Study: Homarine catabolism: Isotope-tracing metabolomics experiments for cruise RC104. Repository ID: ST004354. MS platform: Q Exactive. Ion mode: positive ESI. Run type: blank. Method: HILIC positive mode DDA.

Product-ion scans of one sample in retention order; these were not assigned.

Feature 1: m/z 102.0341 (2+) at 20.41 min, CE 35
56.9655[37%], 58.0658[4%], 59.0611[6%], 60.9584[100%]
67.5106[14%], 70.0132[5%], 72.4191[4%], 74.0607[22%]
74.0970[7%], 76.5156[9%], 78.9976[6%], 79.0185[42%]
88.0237[30%], 90.5260[4%], 97.0080[72%], 120.0236[16%]
120.0327[5%], 127.1563[4%]

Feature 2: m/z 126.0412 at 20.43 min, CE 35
55.9215[11%], 66.9402[12%], 76.9595[11%], 92.9376[13%]
101.0254[56%], 102.0223[100%], 103.0195[17%], 103.0256[67%]
119.0358[36%], 120.0145[22%], 120.0327[61%], 121.0150[92%]
121.0360[56%]

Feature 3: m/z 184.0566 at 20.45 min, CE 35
117.0511[33%], 118.0350[22%], 119.9874[12%], 135.0616[32%]
136.0454[25%], 136.9963[33%], 137.9974[87%], 138.0433[6%]
143.0303[12%], 154.0104[6%], 155.0067[47%], 156.0077[100%]
161.0134[29%], 161.0408[48%], 161.0590[7%], 178.0231[10%]
179.0240[44%], 179.0513[20%]

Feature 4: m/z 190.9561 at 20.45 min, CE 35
78.9457[4%], 95.0361[4%], 148.1122[4%], 158.8224[5%]
190.9564[100%]

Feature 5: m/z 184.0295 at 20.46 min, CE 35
100.0246[7%], 117.0511[35%], 118.0352[22%], 119.9874[8%]
135.0616[37%], 136.0455[26%], 136.9963[25%], 137.9974[75%]
143.0300[17%], 143.0484[8%], 154.0103[7%], 155.0067[40%]
156.0077[100%], 161.0135[29%], 161.0407[47%], 161.0589[13%]
179.0237[44%], 179.0510[20%]

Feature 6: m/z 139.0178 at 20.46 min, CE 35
56.9655[100%], 75.9867[10%], 97.9917[23%], 112.0613[10%]
116.0022[33%], 134.0126[33%]

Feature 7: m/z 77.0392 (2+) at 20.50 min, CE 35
50.0159[16%], 51.0237[100%], 52.0632[15%], 53.1562[14%]
54.8875[16%], 58.4300[15%], 64.1294[14%], 69.4924[18%]
72.5394[16%], 72.5847[18%], 77.0391[64%], 79.1364[15%]
86.9335[16%], 95.0496[97%], 105.0450[27%], 105.9876[14%]
110.5591[17%], 112.1733[14%]

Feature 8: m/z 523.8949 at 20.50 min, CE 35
56.9861[22%], 71.0198[22%], 85.9842[23%], 89.1064[24%]
91.9102[24%], 95.9248[26%], 142.8432[27%], 180.2346[26%]
226.0003[24%], 226.9269[28%], 272.9618[100%], 279.7337[32%]
280.0750[28%], 340.1808[26%], 502.0316[27%]

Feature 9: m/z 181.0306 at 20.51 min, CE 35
116.9885[4%], 134.9988[85%], 153.0093[100%], 158.0148[31%]
176.0253[48%]

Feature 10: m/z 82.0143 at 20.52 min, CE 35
56.9655[4%], 58.9985[3%], 62.0245[4%], 71.0297[100%]
77.0089[7%], 80.0350[28%], 82.0141[4%]

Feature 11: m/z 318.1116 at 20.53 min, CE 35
128.0559[3%], 201.0065[4%], 215.8057[18%], 219.0175[11%]
230.0331[12%], 248.0437[51%], 254.0332[23%], 268.0486[11%]
270.0644[21%], 272.0443[13%], 272.0796[16%], 286.0595[5%]
288.0749[16%], 290.0902[72%], 295.0957[70%], 301.9753[3%]
313.1063[100%], 318.1118[10%]

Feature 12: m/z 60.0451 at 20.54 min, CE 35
60.0451[100%], 60.0645[17%]

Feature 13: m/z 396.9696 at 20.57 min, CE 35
52.9431[23%], 56.9610[27%], 85.0668[25%], 192.9890[69%]
205.9009[27%], 216.0055[59%], 234.0153[31%], 326.8861[100%]
337.7203[29%], 370.8977[59%], 390.2393[31%]

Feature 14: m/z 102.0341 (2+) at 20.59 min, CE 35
56.9655[37%], 58.0658[6%], 58.5055[4%], 60.9584[100%]
61.2845[4%], 66.3538[4%], 67.5105[14%], 72.1399[4%]
74.0607[22%], 74.0970[14%], 76.5158[13%], 78.9976[7%]
79.0184[47%], 88.0237[32%], 90.5262[5%], 97.0080[80%]
120.0236[17%], 120.9968[4%]

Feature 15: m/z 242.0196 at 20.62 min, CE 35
113.1292[7%], 126.9694[7%], 131.9743[7%], 174.9563[10%]
194.9873[19%], 195.9613[8%], 195.9877[100%], 210.9639[9%]
212.9982[9%], 213.9888[21%], 213.9984[84%], 218.0035[7%]
218.9661[57%], 219.0038[46%], 231.9999[10%], 236.9677[17%]
237.0151[49%], 237.8596[7%]

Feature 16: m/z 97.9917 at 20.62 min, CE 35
56.9656[100%]

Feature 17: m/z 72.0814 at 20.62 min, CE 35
55.0550[20%], 56.0503[1%], 57.0581[8%], 72.0814[100%]

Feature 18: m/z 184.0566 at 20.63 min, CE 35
100.0247[12%], 117.0509[35%], 118.0351[29%], 119.9875[9%]
135.0616[35%], 136.0455[27%], 136.9963[30%], 137.9972[96%]
143.0302[20%], 143.0484[9%], 155.0065[31%], 156.0076[100%]
161.0132[30%], 161.0405[62%], 161.0591[16%], 178.0229[12%]
179.0237[60%], 179.0512[24%]

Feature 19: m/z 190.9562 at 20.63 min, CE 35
85.0625[4%], 149.0955[4%], 172.9463[4%], 190.9563[100%]

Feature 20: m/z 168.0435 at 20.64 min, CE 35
84.0119[7%], 100.0248[3%], 101.0254[3%], 102.0223[79%]
104.0016[3%], 120.0327[68%], 122.0119[29%], 125.0378[4%]
127.0174[4%], 140.0222[15%], 143.0486[5%], 145.0277[100%]
163.0202[8%], 163.0382[39%], 168.0437[11%]

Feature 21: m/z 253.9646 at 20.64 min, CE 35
184.9796[3%], 194.9280[3%], 212.9381[100%], 214.2437[24%]
214.2570[15%], 222.0082[3%], 230.9486[92%], 248.9467[41%]
253.9637[11%]

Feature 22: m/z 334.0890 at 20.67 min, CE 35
78.8985[5%], 92.1288[4%], 96.0634[4%], 97.9864[4%]
214.8547[28%], 214.8681[17%], 286.0417[10%], 288.0573[100%]
300.0578[6%], 306.0680[65%], 311.0729[5%], 315.6661[5%]
324.0797[5%], 329.0840[12%], 331.0440[4%]

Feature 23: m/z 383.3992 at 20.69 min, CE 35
56.0616[14%], 63.9654[16%], 79.0661[15%], 79.0787[16%]
100.9027[15%], 216.1113[25%], 216.1240[100%], 219.0996[15%]
228.9476[17%], 248.9472[27%], 266.9571[58%], 267.9578[28%]
290.9250[31%], 308.9351[26%], 316.9114[18%], 360.1916[22%]

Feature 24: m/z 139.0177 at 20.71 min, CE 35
53.0000[8%], 56.9655[100%], 57.9844[9%], 60.9685[8%]
86.9293[8%], 97.9916[20%], 109.8957[11%], 114.9555[8%]
116.0021[27%], 127.8546[8%], 134.0124[25%]

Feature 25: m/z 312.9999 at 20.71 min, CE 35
57.0222[12%], 91.0547[100%], 134.9988[27%], 149.0231[46%]
153.0091[17%], 158.0147[58%], 176.0252[85%], 181.0311[17%]
199.0415[40%], 212.1324[14%], 271.9305[19%], 286.9054[34%]
289.9242[27%], 289.9396[54%], 290.1243[12%], 301.9767[13%]
304.9163[52%], 307.9372[26%]

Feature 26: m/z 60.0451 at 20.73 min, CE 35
60.0451[100%], 60.0644[14%]

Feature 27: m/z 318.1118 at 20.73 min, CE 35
201.0063[7%], 214.2180[10%], 214.2312[19%], 219.0168[7%]
230.0330[13%], 248.0435[46%], 254.0331[26%], 268.0486[11%]
270.0640[21%], 272.0435[16%], 272.0797[14%], 286.0594[8%]
288.0746[19%], 290.0903[77%], 294.9371[4%], 295.0957[78%]
313.1063[100%], 318.1118[12%]

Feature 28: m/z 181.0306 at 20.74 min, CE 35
116.9885[4%], 134.9989[85%], 153.0094[100%], 158.0149[33%]
176.0255[49%]

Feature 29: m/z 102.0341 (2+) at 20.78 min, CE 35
56.9655[39%], 58.0658[7%], 58.5052[5%], 59.0611[5%]
60.9584[100%], 67.5105[17%], 70.0133[4%], 74.0607[20%]
74.0970[5%], 76.5157[10%], 78.9977[4%], 79.0184[46%]
85.0290[4%], 88.0236[34%], 90.5263[6%], 97.0080[80%]
99.5315[4%], 120.0237[18%]

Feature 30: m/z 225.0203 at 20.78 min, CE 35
70.0658[4%], 96.0812[18%], 116.9885[3%], 134.9989[62%]
139.1231[3%], 153.0094[66%], 158.0148[61%], 175.9922[3%]
176.0254[100%], 179.0055[6%], 181.0309[9%], 199.0413[11%]
202.0207[3%], 208.1810[9%]

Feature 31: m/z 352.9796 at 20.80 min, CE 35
57.9105[16%], 59.0283[19%], 106.8739[20%], 119.1552[16%]
138.9921[20%], 192.9893[100%], 210.9997[88%], 216.0051[87%]
220.2055[60%], 228.7450[18%], 234.0157[70%], 239.0209[25%]
301.2159[19%], 326.8854[52%]

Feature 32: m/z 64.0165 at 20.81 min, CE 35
51.6819[100%], 54.0809[70%], 55.4115[87%], 56.7889[77%]
59.2894[100%], 59.3341[88%], 61.3085[87%]

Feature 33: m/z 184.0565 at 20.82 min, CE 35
100.0248[8%], 117.0511[42%], 118.0351[33%], 119.9877[10%]
135.0615[48%], 136.0452[33%], 136.9961[31%], 137.9975[93%]
143.0304[25%], 143.0485[12%], 155.0068[36%], 156.0078[100%]
161.0130[35%], 161.0408[66%], 161.0591[17%], 178.0233[13%]
179.0238[45%], 179.0510[32%]

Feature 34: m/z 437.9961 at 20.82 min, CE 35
137.8801[15%], 146.0625[15%], 205.9005[16%], 217.1516[100%]
235.9585[15%], 274.9600[69%]

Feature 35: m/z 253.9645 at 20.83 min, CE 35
64.0784[3%], 212.9381[100%], 230.9486[98%], 248.9467[39%]
253.9647[12%]

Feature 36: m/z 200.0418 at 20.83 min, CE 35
117.9812[10%], 127.1583[10%], 132.9659[19%], 134.9633[11%]
135.9998[62%], 150.9763[36%], 152.9738[26%], 153.0094[14%]
154.0101[51%], 158.0153[9%], 158.9781[12%], 159.0159[45%]
168.9871[16%], 173.9594[11%], 176.9512[14%], 176.9802[36%]
177.0263[100%], 194.9868[54%]

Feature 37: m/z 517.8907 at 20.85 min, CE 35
202.7978[15%], 216.8302[100%], 221.2259[18%], 281.2691[14%]
336.9000[18%], 379.4547[22%]

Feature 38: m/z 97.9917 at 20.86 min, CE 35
56.9655[100%]

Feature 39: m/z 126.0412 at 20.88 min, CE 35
55.0614[12%], 61.9435[13%], 63.8989[9%], 66.9625[10%]
76.1008[10%], 85.0516[23%], 100.0249[11%], 101.0255[75%]
102.0223[100%], 103.0256[85%], 119.0359[53%], 120.0325[56%]
121.0150[73%], 121.0295[17%], 121.0360[43%]

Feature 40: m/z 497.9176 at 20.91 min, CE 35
63.9181[20%], 105.1262[25%], 249.9484[28%], 267.9578[39%]
289.2435[24%], 290.9597[100%], 302.1661[21%], 349.7210[24%]
353.4254[31%], 394.3307[21%], 494.4408[20%]

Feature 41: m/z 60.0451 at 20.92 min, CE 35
60.0451[100%], 60.0645[13%]

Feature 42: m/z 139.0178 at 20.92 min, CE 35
56.9656[100%], 78.9138[9%], 97.9918[19%], 100.8606[10%]
116.0022[27%], 134.0124[21%]

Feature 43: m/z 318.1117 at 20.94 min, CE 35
128.0556[5%], 201.0067[5%], 219.0172[6%], 230.0333[13%]
248.0436[45%], 254.0329[29%], 268.0488[8%], 268.9456[4%]
270.0642[20%], 272.0435[14%], 272.0798[18%], 286.0588[6%]
288.0744[13%], 290.0903[80%], 294.9384[4%], 295.0957[69%]
313.1063[100%], 318.1120[9%]

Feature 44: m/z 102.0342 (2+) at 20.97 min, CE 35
56.9655[42%], 57.0706[4%], 59.0610[4%], 60.9584[100%]
67.5105[14%], 70.0133[6%], 74.0607[22%], 74.0970[7%]
76.5158[12%], 78.9975[6%], 79.0184[47%], 79.5200[5%]
88.0236[40%], 90.5265[5%], 97.0080[71%], 97.0289[4%]
120.0238[18%], 120.0328[7%]

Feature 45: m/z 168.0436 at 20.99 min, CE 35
84.0119[6%], 102.0223[76%], 120.0327[62%], 122.0119[30%]
125.0379[5%], 127.0173[3%], 140.0223[13%], 143.0483[4%]
145.0277[100%], 163.0200[6%], 163.0382[34%], 168.0435[8%]

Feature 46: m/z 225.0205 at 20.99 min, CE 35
70.0657[3%], 96.0812[16%], 116.9885[3%], 134.9989[62%]
139.1230[5%], 153.0094[62%], 158.0148[76%], 175.9922[4%]
176.0254[100%], 179.0054[7%], 181.0309[8%], 199.0414[11%]
201.9628[3%], 202.0219[4%], 208.1808[11%], 219.9782[5%]

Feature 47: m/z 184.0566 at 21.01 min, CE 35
100.0246[9%], 117.0511[45%], 118.0351[20%], 119.9873[11%]
135.0614[41%], 136.0455[27%], 136.9962[27%], 137.9973[80%]
143.0300[21%], 143.0484[8%], 155.0067[45%], 156.0077[100%]
161.0133[33%], 161.0406[54%], 161.0588[18%], 178.0233[12%]
179.0239[42%], 179.0507[23%]

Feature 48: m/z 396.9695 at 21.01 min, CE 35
63.9087[20%], 103.8823[12%], 158.8509[14%], 192.9890[32%]
211.0000[32%], 216.0050[27%], 216.0435[100%], 234.0159[24%]
301.9954[29%], 326.8865[31%], 370.8989[24%]

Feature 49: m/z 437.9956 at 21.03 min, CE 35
127.0835[26%], 274.9595[100%], 374.3656[21%], 392.4280[21%]

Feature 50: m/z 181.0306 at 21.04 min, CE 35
116.9886[4%], 134.9989[87%], 153.0094[100%], 158.0148[34%]
176.0254[52%]

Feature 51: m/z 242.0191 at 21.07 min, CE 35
112.0948[9%], 151.9770[10%], 174.9552[9%], 174.9933[11%]
194.9870[21%], 195.9877[91%], 200.9559[8%], 212.9978[26%]
213.9889[22%], 213.9986[100%], 214.2137[25%], 214.2264[80%]
218.9664[69%], 219.0037[44%], 231.9994[9%], 236.9475[17%]
236.9675[16%], 237.0152[50%]

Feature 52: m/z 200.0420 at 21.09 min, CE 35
74.0973[10%], 132.9660[16%], 134.9989[12%], 135.9918[16%]
135.9996[49%], 150.9762[47%], 152.9743[12%], 153.0092[11%]
154.0100[61%], 159.0156[58%], 170.9839[11%], 173.9920[11%]
176.0251[10%], 176.9798[24%], 177.0184[13%], 177.0262[100%]
194.9863[55%], 200.0425[18%]

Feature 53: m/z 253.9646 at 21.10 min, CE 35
59.0268[3%], 61.8905[3%], 72.0624[3%], 109.1015[3%]
212.9382[88%], 226.9056[4%], 230.9487[100%], 248.9466[46%]
253.9651[12%]

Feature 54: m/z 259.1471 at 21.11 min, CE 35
62.9401[10%], 191.9569[17%], 194.9493[13%], 209.9675[37%]
212.9610[22%], 212.9763[100%], 212.9887[67%], 217.1588[14%]
230.9326[24%], 230.9446[15%], 235.9922[76%], 236.0046[27%]
248.9448[17%], 253.9691[17%]

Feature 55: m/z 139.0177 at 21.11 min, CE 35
50.0300[8%], 56.9655[100%], 93.9939[9%], 97.9916[19%]
116.0022[27%], 134.0125[25%]

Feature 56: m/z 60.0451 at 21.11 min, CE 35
60.0451[100%], 60.0673[1%], 60.0815[1%]

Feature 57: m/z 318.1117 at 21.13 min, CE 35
201.0068[5%], 219.0174[5%], 230.0331[11%], 248.0437[39%]
254.0331[23%], 268.0487[8%], 268.9453[4%], 270.0645[18%]
272.0431[14%], 272.0800[16%], 286.0593[6%], 288.0746[16%]
290.0905[68%], 294.9370[5%], 295.0958[72%], 313.1064[100%]
318.1121[14%]

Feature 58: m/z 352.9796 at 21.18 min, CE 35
113.0284[17%], 155.9323[14%], 192.9891[100%], 203.9129[17%]
210.9999[65%], 216.0055[74%], 219.0837[71%], 234.0157[42%]
239.0211[25%], 326.8835[30%], 329.2601[16%]

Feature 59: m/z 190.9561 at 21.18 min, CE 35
52.4276[3%], 59.8354[3%], 70.7759[3%], 72.1290[4%]
74.0601[4%], 75.2536[4%], 75.2818[4%], 75.3096[4%]
77.5957[4%], 90.3363[4%], 94.8427[3%], 98.4620[4%]
124.2128[4%], 177.2323[4%], 190.9563[100%]

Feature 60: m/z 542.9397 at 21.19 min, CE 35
73.9519[99%], 109.9894[90%], 183.0069[98%], 186.1149[92%]
199.1766[95%], 207.9252[93%], 226.9428[82%], 233.0986[92%]
250.9794[100%], 315.1180[99%], 442.0991[96%]

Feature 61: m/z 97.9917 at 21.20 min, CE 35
56.9656[100%]

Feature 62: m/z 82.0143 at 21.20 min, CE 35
56.9654[5%], 58.9985[4%], 71.0298[100%], 77.0091[9%]
80.0350[23%], 82.0143[4%]

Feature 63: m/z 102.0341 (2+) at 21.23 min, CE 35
56.9655[33%], 58.0659[5%], 59.0611[5%], 60.9584[100%]
67.5106[15%], 70.0133[4%], 74.0606[14%], 74.0971[8%]
78.9689[5%], 78.9977[7%], 79.0185[46%], 88.0237[28%]
90.5264[6%], 97.0080[73%], 120.0237[11%], 120.0327[7%]
151.4849[3%], 203.7983[4%]

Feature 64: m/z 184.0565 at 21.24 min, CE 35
117.0511[45%], 118.0351[27%], 119.9878[8%], 135.0615[40%]
136.0455[30%], 136.9964[38%], 137.9973[90%], 143.0301[16%]
143.0483[13%], 155.0069[39%], 156.0078[100%], 160.0124[8%]
161.0133[29%], 161.0407[50%], 161.0590[14%], 178.9340[8%]
179.0237[47%], 179.0510[23%]

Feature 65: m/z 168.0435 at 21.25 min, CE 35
84.0118[7%], 101.0254[4%], 102.0223[85%], 104.0012[5%]
120.0326[66%], 122.0118[33%], 125.0378[6%], 127.0170[3%]
140.0223[15%], 143.0484[5%], 144.0309[3%], 145.0277[100%]
163.0199[6%], 163.0381[38%], 168.0437[10%]

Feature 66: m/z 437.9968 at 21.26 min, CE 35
56.9485[18%], 73.0066[18%], 128.0372[23%], 150.8405[18%]
274.9597[100%], 296.0947[18%], 330.7091[19%], 342.1820[21%]
389.2122[20%]

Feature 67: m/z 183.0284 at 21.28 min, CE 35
135.9917[3%], 135.9999[5%], 136.9964[84%], 153.0095[3%]
154.0100[5%], 155.0068[100%], 160.0123[32%], 178.0228[50%]

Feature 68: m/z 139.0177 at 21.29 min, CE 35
56.9655[100%], 66.0991[8%], 94.1041[8%], 97.9918[17%]
106.0363[9%], 116.0022[10%], 134.0124[31%]

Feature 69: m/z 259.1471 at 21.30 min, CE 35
66.0422[11%], 76.9071[10%], 99.1226[10%], 106.8522[10%]
183.2200[10%], 191.9573[11%], 194.9785[12%], 209.9680[27%]
212.9611[23%], 212.9760[100%], 212.9885[53%], 217.1583[16%]
230.9324[16%], 235.9918[68%], 236.0050[28%], 243.0640[11%]

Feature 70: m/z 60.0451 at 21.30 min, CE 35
60.0451[100%], 60.0673[1%], 60.0814[1%]

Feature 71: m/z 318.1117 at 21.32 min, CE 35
128.0560[4%], 201.0070[8%], 219.0172[13%], 230.0332[13%]
248.0435[46%], 254.0331[28%], 268.0493[7%], 270.0638[17%]
272.0440[14%], 272.0802[17%], 286.0591[7%], 288.0742[13%]
290.0904[71%], 295.0957[70%], 312.9392[3%], 313.1063[100%]
318.1120[10%]

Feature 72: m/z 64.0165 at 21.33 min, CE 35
51.7950[90%], 60.0896[96%], 61.9699[100%]

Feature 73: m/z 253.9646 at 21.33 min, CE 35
162.7938[3%], 212.9382[92%], 230.9487[100%], 248.9465[49%]
253.9644[13%]

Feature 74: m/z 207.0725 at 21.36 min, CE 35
71.0767[20%], 118.0351[26%], 125.1155[22%], 143.0303[100%]
146.9490[22%], 161.0406[28%], 175.0784[21%], 179.0060[38%]
198.9706[44%]
